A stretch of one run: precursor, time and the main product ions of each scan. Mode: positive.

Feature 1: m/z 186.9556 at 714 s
[97.968, 100%],
[100.932, 47%],
[141.958, 35%],
[128.939, 35%],
[118.940, 31%],
[145.930, 28%],
[113.964, 23%],
[117.935, 22%],
[124.934, 20%],
[128.962, 19%],
[164.906, 19%],
[143.918, 18%],
[135.944, 18%],
[96.960, 17%]

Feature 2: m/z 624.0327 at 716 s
[622.029, 100%],
[540.004, 13%],
[477.987, 5%],
[558.015, 4%]

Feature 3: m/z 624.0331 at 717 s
[622.029, 100%],
[540.005, 11%],
[477.988, 5%],
[558.014, 4%]

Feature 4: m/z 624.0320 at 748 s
[622.028, 100%],
[540.004, 12%],
[477.987, 5%],
[558.014, 4%]

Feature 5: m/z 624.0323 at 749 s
[622.029, 100%],
[540.004, 11%],
[477.988, 5%]

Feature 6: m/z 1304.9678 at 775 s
[701.958, 100%],
[703.959, 44%],
[704.958, 20%],
[702.961, 15%],
[683.943, 13%],
[685.950, 12%],
[1304.970, 12%],
[622.032, 12%],
[712.950, 9%],
[711.952, 9%],
[684.949, 8%],
[713.949, 7%],
[1061.709, 7%],
[681.943, 6%]

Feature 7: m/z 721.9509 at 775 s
[701.961, 100%],
[711.970, 35%],
[622.024, 26%],
[602.022, 18%],
[681.934, 18%],
[523.009, 15%],
[201.872, 15%],
[683.953, 15%],
[602.661, 14%],
[498.163, 14%],
[610.695, 14%],
[279.891, 14%],
[468.137, 14%],
[613.838, 13%]

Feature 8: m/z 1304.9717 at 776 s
[701.959, 100%],
[703.958, 56%],
[683.946, 21%],
[702.957, 20%],
[711.949, 16%],
[1304.964, 15%],
[713.959, 11%],
[704.962, 10%],
[702.052, 8%],
[685.943, 8%],
[851.820, 6%],
[712.974, 6%],
[622.033, 5%],
[939.036, 5%]

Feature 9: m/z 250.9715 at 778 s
[115.959, 100%],
[133.968, 39%],
[113.963, 15%],
[185.927, 10%],
[217.927, 9%],
[117.965, 8%],
[215.883, 8%],
[178.919, 7%],
[156.985, 7%],
[181.912, 7%],
[245.096, 7%],
[177.911, 7%],
[194.914, 7%],
[141.959, 7%]

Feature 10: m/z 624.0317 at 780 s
[622.029, 100%],
[540.005, 12%],
[477.987, 4%],
[558.014, 4%]

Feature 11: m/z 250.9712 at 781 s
[115.959, 100%],
[133.968, 40%],
[113.965, 21%],
[167.917, 17%],
[90.908, 12%],
[117.963, 12%],
[116.967, 12%],
[162.928, 12%],
[184.930, 12%],
[127.862, 11%],
[188.947, 11%],
[202.983, 11%],
[124.087, 11%],
[132.969, 10%]

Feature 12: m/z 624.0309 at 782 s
[622.028, 100%],
[540.004, 12%],
[477.987, 5%],
[558.014, 4%]

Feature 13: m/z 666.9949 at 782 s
[622.027, 100%],
[623.032, 14%],
[540.010, 12%],
[558.006, 10%],
[477.983, 6%]

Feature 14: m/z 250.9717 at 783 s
[115.958, 100%],
[133.968, 25%],
[203.939, 17%],
[166.954, 11%],
[150.917, 11%],
[149.909, 10%],
[114.964, 10%],
[116.958, 10%],
[164.006, 10%],
[187.933, 9%],
[151.983, 9%],
[164.929, 9%],
[185.923, 9%],
[125.067, 9%]

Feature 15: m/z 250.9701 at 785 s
[115.959, 100%],
[133.970, 29%],
[114.962, 17%],
[177.909, 14%],
[185.925, 13%],
[167.918, 12%],
[91.054, 10%],
[157.122, 10%],
[189.078, 10%],
[186.045, 10%],
[168.931, 9%],
[201.059, 9%],
[201.860, 9%],
[180.932, 9%]

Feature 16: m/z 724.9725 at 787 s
[701.958, 100%],
[711.961, 23%],
[703.958, 22%],
[582.000, 19%],
[602.010, 19%],
[702.964, 15%],
[663.940, 15%],
[644.041, 13%],
[704.985, 12%],
[573.838, 12%],
[125.992, 12%],
[336.171, 12%],
[681.961, 12%],
[635.023, 11%]

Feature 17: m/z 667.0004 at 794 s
[622.027, 100%],
[623.031, 18%],
[540.003, 12%],
[602.021, 9%],
[477.991, 7%],
[377.990, 6%],
[583.002, 5%],
[622.175, 5%],
[350.937, 5%],
[457.982, 5%],
[621.080, 5%],
[509.801, 4%],
[344.790, 4%],
[603.335, 4%]

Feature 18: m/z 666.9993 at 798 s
[622.026, 100%],
[623.031, 19%],
[540.000, 12%],
[602.016, 7%],
[520.661, 5%],
[558.015, 5%],
[214.921, 5%],
[595.175, 5%],
[624.030, 5%],
[200.983, 4%],
[621.917, 4%],
[395.957, 4%],
[281.336, 4%],
[549.302, 4%]

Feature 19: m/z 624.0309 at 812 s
[622.029, 100%],
[540.005, 12%],
[477.988, 5%],
[558.015, 4%]

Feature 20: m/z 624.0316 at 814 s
[622.029, 100%],
[540.005, 12%],
[477.987, 6%],
[558.013, 4%]

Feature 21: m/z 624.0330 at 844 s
[622.029, 100%],
[540.005, 12%],
[477.988, 5%]

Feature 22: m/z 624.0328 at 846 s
[622.029, 100%],
[540.005, 15%],
[477.987, 5%],
[558.016, 4%]

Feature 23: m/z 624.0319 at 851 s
[622.029, 100%],
[540.005, 14%],
[477.989, 5%],
[558.016, 5%]

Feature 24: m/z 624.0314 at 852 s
[622.029, 100%],
[540.005, 14%],
[477.987, 7%]

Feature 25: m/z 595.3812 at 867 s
[595.382, 100%],
[133.086, 12%],
[255.118, 9%],
[294.811, 7%],
[332.180, 7%],
[161.122, 7%],
[197.085, 7%],
[290.333, 7%],
[355.166, 7%],
[129.085, 7%],
[142.066, 7%],
[331.198, 7%],
[593.363, 7%],
[267.059, 7%]

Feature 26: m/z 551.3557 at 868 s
[551.354, 100%],
[287.141, 13%],
[89.063, 9%],
[221.162, 8%],
[470.864, 8%],
[227.059, 8%],
[527.173, 8%],
[241.262, 8%],
[241.096, 8%],
[384.168, 8%],
[448.264, 8%],
[264.137, 7%],
[346.839, 7%],
[292.953, 7%]

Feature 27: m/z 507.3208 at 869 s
[507.316, 100%],
[240.959, 12%],
[200.096, 10%],
[301.135, 10%],
[427.806, 10%],
[341.758, 10%],
[505.319, 10%],
[358.999, 9%],
[149.015, 9%],
[236.056, 9%],
[277.961, 9%],
[460.164, 9%],
[180.094, 9%],
[424.134, 9%]

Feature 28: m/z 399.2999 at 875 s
[399.300, 100%],
[115.963, 14%],
[373.953, 8%],
[331.940, 7%],
[98.956, 7%],
[117.959, 7%],
[375.946, 7%],
[395.957, 6%],
[243.934, 6%],
[178.992, 6%],
[311.278, 6%],
[228.970, 6%],
[313.935, 5%],
[147.954, 5%]

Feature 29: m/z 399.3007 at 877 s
[399.301, 100%],
[117.957, 31%],
[115.961, 26%],
[329.815, 16%],
[187.001, 15%],
[123.965, 15%],
[140.997, 14%],
[296.283, 13%],
[373.947, 13%],
[393.908, 13%],
[235.098, 13%],
[98.962, 13%],
[395.965, 13%],
[185.052, 12%]

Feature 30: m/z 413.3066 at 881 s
[413.306, 100%],
[116.051, 12%],
[285.132, 5%],
[366.387, 5%],
[128.982, 4%],
[141.944, 4%],
[223.083, 4%],
[127.985, 4%],
[172.106, 4%],
[234.922, 4%],
[189.024, 4%],
[176.063, 4%],
[243.876, 4%],
[305.797, 4%]

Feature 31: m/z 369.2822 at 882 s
[369.279, 100%],
[325.317, 13%],
[96.890, 12%],
[172.983, 11%],
[158.988, 11%],
[284.277, 11%],
[207.008, 10%],
[93.067, 10%],
[201.192, 10%],
[154.996, 9%],
[231.045, 9%],
[243.195, 9%],
[128.978, 9%],
[324.312, 9%]

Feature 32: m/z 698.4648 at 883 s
[698.466, 100%],
[191.122, 16%],
[257.243, 16%],
[141.161, 15%],
[177.105, 11%],
[653.765, 11%],
[696.445, 10%],
[696.526, 10%],
[117.087, 10%],
[547.318, 9%],
[146.085, 9%],
[199.087, 9%],
[205.137, 8%],
[636.832, 8%]

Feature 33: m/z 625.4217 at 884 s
[622.012, 100%],
[623.015, 35%],
[539.993, 14%],
[625.420, 10%],
[558.002, 6%],
[477.974, 5%],
[540.992, 4%],
[393.959, 4%]

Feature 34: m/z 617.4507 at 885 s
[617.453, 100%],
[540.002, 22%],
[615.388, 9%],
[477.986, 7%],
[558.009, 6%],
[393.966, 6%],
[413.964, 5%],
[455.986, 5%],
[175.128, 4%],
[415.968, 4%],
[351.956, 4%],
[191.127, 4%],
[227.920, 4%],
[615.891, 4%]

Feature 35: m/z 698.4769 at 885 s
[698.475, 100%],
[177.109, 12%],
[133.083, 11%],
[161.115, 10%],
[294.210, 8%],
[679.442, 8%],
[331.214, 7%],
[151.083, 7%],
[315.281, 7%],
[696.533, 7%],
[287.195, 6%],
[141.160, 6%],
[329.189, 6%],
[695.461, 6%]

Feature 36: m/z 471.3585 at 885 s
[471.357, 100%],
[469.308, 13%],
[469.382, 8%],
[468.412, 6%],
[153.958, 6%],
[204.022, 6%],
[121.097, 5%],
[255.064, 5%],
[167.035, 5%],
[242.218, 5%],
[249.115, 5%],
[208.019, 5%],
[287.175, 5%],
[433.211, 5%]

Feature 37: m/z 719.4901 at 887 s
[719.492, 100%],
[717.104, 12%],
[716.777, 10%],
[717.444, 10%],
[133.080, 5%],
[453.332, 4%],
[679.422, 4%],
[141.155, 3%],
[144.068, 3%],
[166.079, 3%],
[171.168, 3%],
[575.377, 3%],
[717.783, 3%],
[221.140, 3%]

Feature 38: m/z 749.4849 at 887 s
[749.486, 100%],
[747.774, 9%],
[141.155, 9%],
[747.456, 8%],
[199.192, 8%],
[746.456, 6%],
[117.084, 5%],
[221.128, 5%],
[171.163, 5%],
[447.237, 5%],
[294.200, 5%],
[747.540, 5%],
[175.124, 4%],
[177.103, 4%]

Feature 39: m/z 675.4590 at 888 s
[675.461, 100%],
[133.078, 8%],
[177.103, 7%],
[124.072, 4%],
[375.173, 3%],
[117.084, 3%],
[379.252, 3%],
[219.113, 3%],
[599.834, 3%],
[127.138, 3%],
[417.221, 3%],
[233.161, 3%],
[199.192, 3%],
[345.212, 3%]

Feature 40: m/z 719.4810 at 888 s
[719.485, 100%],
[177.102, 28%],
[717.432, 25%],
[716.781, 22%],
[717.102, 19%],
[533.298, 18%],
[133.080, 17%],
[158.084, 16%],
[173.090, 16%],
[102.059, 16%],
[166.078, 16%],
[117.087, 15%],
[142.158, 15%],
[219.151, 14%]

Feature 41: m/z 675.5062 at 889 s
[675.505, 100%],
[166.089, 18%],
[133.088, 14%],
[673.465, 9%],
[387.235, 9%],
[144.079, 8%],
[221.135, 8%],
[672.783, 8%],
[227.131, 7%],
[417.240, 7%],
[102.069, 7%],
[188.109, 6%],
[191.129, 6%],
[117.094, 6%]

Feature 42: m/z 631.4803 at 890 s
[631.482, 100%],
[628.763, 4%],
[629.758, 4%],
[629.430, 3%],
[629.097, 3%],
[151.084, 3%],
[177.112, 3%],
[141.129, 2%],
[324.331, 2%],
[417.242, 2%],
[611.418, 2%],
[533.339, 2%],
[219.159, 2%],
[141.161, 2%]

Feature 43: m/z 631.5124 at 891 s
[631.514, 100%],
[177.124, 10%],
[133.093, 10%],
[629.465, 9%],
[629.128, 8%],
[628.796, 8%],
[199.107, 7%],
[102.071, 6%],
[381.322, 6%],
[401.281, 5%],
[331.227, 5%],
[147.105, 5%],
[195.132, 5%],
[629.561, 5%]

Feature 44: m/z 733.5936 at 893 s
[733.594, 100%],
[133.095, 13%],
[141.172, 11%],
[177.122, 11%],
[229.236, 7%],
[730.883, 6%],
[258.194, 6%],
[124.089, 6%],
[221.153, 6%],
[147.110, 6%],
[375.256, 6%],
[199.108, 6%],
[256.287, 6%],
[731.545, 6%]

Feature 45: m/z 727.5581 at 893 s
[727.557, 100%],
[177.125, 13%],
[133.097, 12%],
[205.159, 7%],
[685.489, 7%],
[124.091, 5%],
[117.100, 5%],
[250.203, 5%],
[686.489, 5%],
[141.173, 5%],
[257.266, 5%],
[227.195, 5%],
[210.135, 5%],
[389.272, 5%]

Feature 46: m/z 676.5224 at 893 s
[676.522, 100%],
[674.826, 22%],
[133.097, 20%],
[177.124, 16%],
[674.486, 16%],
[674.160, 16%],
[141.173, 13%],
[673.492, 10%],
[672.821, 9%],
[144.087, 7%],
[235.188, 7%],
[673.160, 7%],
[459.319, 6%],
[265.211, 6%]

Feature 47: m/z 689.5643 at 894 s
[689.566, 100%],
[687.510, 13%],
[687.845, 7%],
[133.096, 6%],
[687.570, 6%],
[175.146, 4%],
[686.482, 4%],
[124.088, 4%],
[141.172, 3%],
[686.542, 3%],
[199.218, 3%],
[249.080, 3%],
[142.174, 3%],
[146.103, 3%]

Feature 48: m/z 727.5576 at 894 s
[727.558, 100%],
[685.482, 9%],
[177.125, 9%],
[133.095, 6%],
[403.259, 5%],
[445.307, 5%],
[199.219, 5%],
[678.825, 4%],
[102.075, 4%],
[331.229, 4%],
[103.083, 4%],
[117.098, 4%],
[146.104, 4%],
[175.145, 4%]

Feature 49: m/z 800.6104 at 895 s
[800.610, 100%],
[199.221, 7%],
[177.122, 6%],
[133.097, 5%],
[389.277, 4%],
[766.072, 4%],
[798.634, 4%],
[175.139, 4%],
[431.294, 4%],
[797.603, 4%],
[141.169, 4%],
[447.282, 4%],
[715.043, 4%],
[103.084, 4%]

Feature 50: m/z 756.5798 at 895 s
[756.581, 100%],
[141.174, 16%],
[133.095, 15%],
[177.125, 12%],
[235.166, 10%],
[221.179, 9%],
[117.101, 9%],
[754.569, 8%],
[308.248, 7%],
[389.249, 6%],
[338.251, 6%],
[475.348, 6%],
[199.106, 6%],
[331.234, 6%]

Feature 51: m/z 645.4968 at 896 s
[645.498, 100%],
[643.443, 15%],
[643.774, 9%],
[133.087, 5%],
[317.198, 4%],
[429.294, 3%],
[375.232, 3%],
[257.253, 3%],
[172.107, 3%],
[177.115, 3%],
[199.206, 3%],
[642.501, 3%],
[229.220, 3%],
[564.372, 3%]

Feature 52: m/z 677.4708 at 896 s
[677.473, 100%],
[675.501, 12%],
[133.088, 11%],
[177.115, 8%],
[175.135, 6%],
[147.100, 6%],
[141.163, 5%],
[235.183, 4%],
[674.771, 4%],
[674.489, 3%],
[401.261, 3%],
[563.385, 3%],
[181.200, 3%],
[360.242, 3%]

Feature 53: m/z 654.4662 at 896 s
[654.469, 100%],
[177.114, 8%],
[133.091, 7%],
[141.165, 5%],
[652.656, 5%],
[117.091, 5%],
[228.172, 4%],
[102.068, 4%],
[415.231, 4%],
[610.419, 4%],
[294.207, 4%],
[317.191, 4%],
[389.249, 4%],
[652.617, 4%]

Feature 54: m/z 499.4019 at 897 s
[499.402, 100%],
[168.055, 5%],
[187.017, 4%],
[319.254, 4%],
[285.827, 4%],
[174.134, 4%],
[359.997, 4%],
[453.350, 4%],
[215.020, 4%],
[188.125, 4%],
[358.987, 4%],
[252.872, 4%],
[153.052, 4%],
[233.909, 4%]

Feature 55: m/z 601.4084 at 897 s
[601.408, 100%],
[133.074, 4%],
[177.095, 4%],
[144.061, 3%],
[233.152, 3%],
[94.059, 2%],
[141.147, 2%],
[563.324, 2%],
[215.174, 2%],
[221.116, 2%],
[345.196, 2%],
[485.231, 2%],
[597.606, 2%],
[367.312, 2%]

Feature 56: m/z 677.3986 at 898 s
[677.402, 100%],
[675.430, 14%],
[175.115, 12%],
[177.094, 12%],
[199.187, 10%],
[141.148, 9%],
[103.066, 7%],
[117.080, 7%],
[133.075, 6%],
[124.067, 6%],
[431.215, 6%],
[401.213, 6%],
[303.148, 6%],
[171.154, 5%]

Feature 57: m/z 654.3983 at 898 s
[654.401, 100%],
[133.075, 11%],
[141.150, 10%],
[151.071, 9%],
[205.121, 8%],
[177.093, 8%],
[221.115, 8%],
[191.110, 8%],
[448.210, 7%],
[652.472, 7%],
[215.182, 7%],
[387.200, 7%],
[144.061, 7%],
[431.218, 7%]

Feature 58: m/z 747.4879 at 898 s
[747.488, 100%],
[744.433, 16%],
[133.074, 14%],
[745.435, 14%],
[744.931, 7%],
[273.209, 7%],
[745.771, 7%],
[117.080, 6%],
[373.184, 6%],
[177.097, 6%],
[144.060, 6%],
[188.081, 6%],
[199.078, 5%],
[743.935, 5%]

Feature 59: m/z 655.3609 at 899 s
[655.361, 100%],
[653.382, 11%],
[166.066, 6%],
[199.176, 6%],
[375.177, 6%],
[373.168, 6%],
[177.084, 5%],
[117.073, 5%],
[199.065, 5%],
[331.160, 5%],
[185.162, 4%],
[213.132, 4%],
[133.067, 4%],
[124.068, 4%]

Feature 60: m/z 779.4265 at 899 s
[779.429, 100%],
[177.087, 13%],
[776.403, 12%],
[777.454, 12%],
[776.739, 11%],
[777.065, 9%],
[103.064, 8%],
[141.142, 7%],
[649.676, 7%],
[199.066, 7%],
[133.066, 6%],
[776.067, 6%],
[117.074, 6%],
[317.147, 5%]

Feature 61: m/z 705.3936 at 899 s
[703.435, 100%],
[705.397, 69%],
[133.066, 9%],
[702.700, 6%],
[147.080, 6%],
[175.111, 6%],
[103.061, 6%],
[702.370, 5%],
[141.144, 5%],
[117.073, 5%],
[177.092, 5%],
[595.253, 4%],
[703.367, 4%],
[179.113, 4%]

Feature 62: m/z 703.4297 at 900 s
[703.435, 100%],
[699.882, 18%],
[700.380, 17%],
[133.066, 11%],
[177.087, 8%],
[175.108, 7%],
[141.143, 7%],
[700.889, 7%],
[199.178, 6%],
[117.073, 5%],
[129.074, 5%],
[199.069, 5%],
[701.370, 5%],
[373.176, 5%]

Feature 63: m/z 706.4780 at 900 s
[706.478, 100%],
[703.526, 41%],
[704.527, 21%],
[133.086, 6%],
[177.108, 6%],
[103.073, 5%],
[215.199, 5%],
[199.204, 4%],
[331.210, 4%],
[224.131, 4%],
[141.162, 4%],
[200.094, 4%],
[117.091, 4%],
[389.256, 4%]

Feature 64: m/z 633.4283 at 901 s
[633.430, 100%],
[177.110, 9%],
[431.261, 8%],
[124.078, 7%],
[175.132, 6%],
[166.089, 5%],
[133.084, 5%],
[610.721, 5%],
[301.135, 5%],
[184.056, 4%],
[531.329, 4%],
[586.036, 4%],
[631.541, 4%],
[316.228, 4%]

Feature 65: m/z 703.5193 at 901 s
[703.525, 100%],
[699.963, 25%],
[700.470, 24%],
[700.975, 19%],
[133.087, 14%],
[141.161, 10%],
[453.339, 10%],
[146.092, 10%],
[166.088, 10%],
[117.089, 10%],
[213.162, 10%],
[164.091, 10%],
[633.442, 9%],
[257.243, 9%]

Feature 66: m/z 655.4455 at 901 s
[655.444, 100%],
[653.445, 12%],
[133.085, 9%],
[653.548, 7%],
[217.119, 6%],
[146.089, 5%],
[653.100, 5%],
[653.773, 5%],
[431.253, 4%],
[147.099, 4%],
[188.101, 4%],
[434.271, 4%],
[117.088, 4%],
[161.116, 4%]

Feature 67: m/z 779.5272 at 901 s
[779.531, 100%],
[777.544, 18%],
[177.109, 13%],
[133.084, 11%],
[144.077, 9%],
[117.087, 9%],
[776.493, 9%],
[141.164, 7%],
[713.146, 6%],
[147.104, 6%],
[323.219, 6%],
[748.510, 6%],
[403.222, 6%],
[722.134, 5%]

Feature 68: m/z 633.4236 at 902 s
[633.425, 100%],
[133.082, 6%],
[630.066, 5%],
[117.087, 5%],
[141.160, 4%],
[239.132, 4%],
[115.071, 3%],
[564.365, 3%],
[177.108, 3%],
[489.285, 3%],
[603.407, 3%],
[631.467, 3%],
[623.424, 3%],
[283.162, 3%]

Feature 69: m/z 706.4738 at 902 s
[706.474, 100%],
[703.519, 19%],
[704.517, 10%],
[703.441, 7%],
[199.201, 6%],
[117.087, 5%],
[683.777, 5%],
[607.377, 5%],
[703.113, 4%],
[199.089, 4%],
[177.108, 4%],
[236.171, 4%],
[250.183, 4%],
[702.768, 4%]

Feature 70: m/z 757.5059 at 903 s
[757.506, 100%],
[755.503, 8%],
[177.110, 8%],
[732.461, 7%],
[133.084, 7%],
[287.193, 6%],
[117.092, 6%],
[141.161, 6%],
[144.075, 5%],
[489.305, 5%],
[755.538, 5%],
[737.485, 5%],
[257.190, 5%],
[313.186, 5%]

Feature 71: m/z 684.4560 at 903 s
[684.458, 100%],
[682.453, 9%],
[133.082, 8%],
[682.113, 6%],
[682.776, 6%],
[177.109, 5%],
[141.159, 5%],
[663.110, 4%],
[118.090, 4%],
[679.451, 4%],
[639.400, 3%],
[144.073, 3%],
[171.174, 3%],
[213.110, 3%]

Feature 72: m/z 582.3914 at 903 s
[582.393, 100%],
[580.709, 23%],
[580.382, 10%],
[133.081, 10%],
[115.074, 7%],
[579.374, 6%],
[355.267, 6%],
[518.767, 5%],
[317.183, 5%],
[558.588, 5%],
[580.445, 5%],
[199.092, 5%],
[245.073, 5%],
[404.223, 5%]

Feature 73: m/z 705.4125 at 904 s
[705.413, 100%],
[702.716, 25%],
[703.383, 21%],
[703.047, 20%],
[703.450, 13%],
[133.071, 9%],
[703.727, 8%],
[679.368, 8%],
[141.149, 7%],
[702.384, 6%],
[177.093, 6%],
[144.063, 6%],
[117.075, 5%],
[683.697, 5%]

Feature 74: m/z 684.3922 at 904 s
[684.393, 100%],
[682.714, 10%],
[682.400, 10%],
[682.049, 9%],
[133.072, 6%],
[663.373, 5%],
[117.078, 5%],
[177.092, 4%],
[141.147, 4%],
[254.111, 4%],
[103.064, 4%],
[679.374, 4%],
[682.611, 4%],
[682.662, 3%]

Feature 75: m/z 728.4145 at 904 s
[728.415, 100%],
[726.424, 12%],
[177.090, 10%],
[141.149, 9%],
[117.077, 8%],
[257.219, 8%],
[199.182, 8%],
[330.200, 7%],
[685.357, 6%],
[317.156, 6%],
[265.158, 6%],
[683.709, 6%],
[268.239, 6%],
[293.690, 6%]

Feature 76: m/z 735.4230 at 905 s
[735.425, 100%],
[732.398, 18%],
[732.061, 9%],
[733.452, 8%],
[133.066, 8%],
[732.734, 7%],
[733.073, 5%],
[171.155, 5%],
[142.150, 5%],
[733.397, 4%],
[447.208, 4%],
[711.733, 3%],
[505.271, 3%],
[731.748, 3%]

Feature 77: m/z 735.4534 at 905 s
[735.455, 100%],
[732.430, 16%],
[732.764, 9%],
[733.479, 7%],
[177.097, 7%],
[732.093, 7%],
[733.098, 6%],
[151.076, 4%],
[188.096, 4%],
[199.192, 4%],
[133.077, 4%],
[431.228, 3%],
[713.422, 3%],
[147.092, 3%]

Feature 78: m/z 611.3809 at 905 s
[611.381, 100%],
[355.045, 23%],
[609.366, 21%],
[356.049, 15%],
[401.219, 10%],
[609.703, 10%],
[149.036, 9%],
[299.042, 9%],
[165.089, 8%],
[266.980, 8%],
[177.101, 8%],
[284.988, 8%],
[221.067, 8%],
[357.042, 7%]

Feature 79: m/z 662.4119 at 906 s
[662.410, 100%],
[659.462, 13%],
[660.462, 10%],
[133.077, 7%],
[659.063, 6%],
[177.099, 6%],
[633.892, 6%],
[639.707, 6%],
[331.192, 5%],
[639.381, 4%],
[387.210, 4%],
[511.368, 4%],
[141.153, 4%],
[467.273, 4%]

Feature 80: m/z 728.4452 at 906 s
[728.444, 100%],
[726.458, 18%],
[317.179, 13%],
[133.074, 12%],
[662.407, 12%],
[102.062, 10%],
[683.089, 9%],
[275.145, 9%],
[141.151, 9%],
[213.092, 8%],
[663.416, 8%],
[707.094, 8%],
[725.809, 8%],
[702.748, 8%]

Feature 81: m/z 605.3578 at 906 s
[605.356, 100%],
[603.382, 45%],
[445.255, 36%],
[430.254, 34%],
[257.181, 33%],
[284.806, 30%],
[359.179, 30%],
[141.152, 29%],
[601.380, 29%],
[569.010, 28%],
[387.214, 28%],
[184.874, 28%],
[331.189, 27%],
[602.365, 27%]

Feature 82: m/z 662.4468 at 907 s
[662.448, 100%],
[133.082, 9%],
[117.090, 6%],
[660.496, 6%],
[639.736, 5%],
[431.253, 5%],
[659.492, 4%],
[659.435, 4%],
[337.265, 4%],
[639.404, 4%],
[191.121, 4%],
[387.225, 3%],
[658.759, 3%],
[659.745, 3%]

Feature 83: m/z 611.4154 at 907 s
[611.413, 100%],
[609.399, 26%],
[355.065, 19%],
[285.004, 16%],
[356.060, 14%],
[609.741, 12%],
[266.993, 8%],
[281.048, 8%],
[147.059, 8%],
[239.090, 8%],
[240.093, 8%],
[177.109, 7%],
[133.084, 7%],
[305.026, 7%]

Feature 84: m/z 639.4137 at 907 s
[639.412, 100%],
[177.108, 25%],
[283.259, 22%],
[637.527, 15%],
[199.092, 15%],
[215.195, 15%],
[210.109, 14%],
[329.185, 14%],
[458.290, 14%],
[199.202, 13%],
[221.159, 13%],
[621.410, 13%],
[512.783, 12%],
[133.083, 12%]

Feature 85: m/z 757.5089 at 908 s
[757.511, 100%],
[755.491, 13%],
[133.082, 13%],
[736.796, 9%],
[702.780, 7%],
[177.110, 7%],
[103.077, 6%],
[242.177, 5%],
[117.091, 5%],
[301.213, 5%],
[755.822, 5%],
[733.694, 5%],
[755.172, 5%],
[383.275, 5%]

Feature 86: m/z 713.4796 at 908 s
[713.481, 100%],
[177.110, 7%],
[711.493, 6%],
[688.774, 5%],
[141.160, 5%],
[431.253, 5%],
[133.082, 5%],
[157.155, 5%],
[711.426, 4%],
[711.574, 4%],
[147.100, 4%],
[233.169, 4%],
[199.088, 4%],
[228.167, 4%]

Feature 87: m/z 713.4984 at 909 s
[713.499, 100%],
[133.088, 8%],
[711.834, 7%],
[199.208, 7%],
[117.094, 6%],
[711.511, 6%],
[219.096, 5%],
[177.113, 5%],
[141.164, 4%],
[257.190, 4%],
[628.399, 4%],
[373.228, 4%],
[250.186, 3%],
[199.094, 3%]

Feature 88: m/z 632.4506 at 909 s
[632.451, 100%],
[177.112, 14%],
[630.471, 14%],
[117.093, 11%],
[243.232, 9%],
[161.116, 8%],
[629.767, 8%],
[133.087, 8%],
[331.207, 8%],
[629.441, 8%],
[213.110, 7%],
[628.763, 7%],
[630.085, 7%],
[329.195, 7%]

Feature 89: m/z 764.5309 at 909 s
[764.534, 100%],
[177.112, 9%],
[221.166, 8%],
[229.217, 8%],
[762.786, 7%],
[217.126, 6%],
[761.584, 6%],
[287.186, 6%],
[337.251, 6%],
[762.581, 6%],
[215.200, 5%],
[454.362, 5%],
[183.793, 5%],
[141.165, 5%]

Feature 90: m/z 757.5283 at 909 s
[757.525, 100%],
[755.525, 10%],
[133.088, 8%],
[199.207, 8%],
[755.858, 7%],
[141.164, 7%],
[331.221, 7%],
[177.115, 7%],
[287.201, 5%],
[703.472, 5%],
[737.157, 5%],
[344.258, 4%],
[158.965, 4%],
[221.140, 4%]

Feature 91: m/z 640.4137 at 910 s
[640.416, 100%],
[146.085, 9%],
[401.241, 9%],
[103.069, 8%],
[301.207, 8%],
[638.412, 8%],
[509.322, 7%],
[117.088, 7%],
[503.304, 7%],
[554.344, 7%],
[631.419, 7%],
[250.172, 6%],
[331.190, 6%],
[507.247, 6%]

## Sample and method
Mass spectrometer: maXis
Method: aqueous extract, maXis
Run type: blank
Study: Human dataset
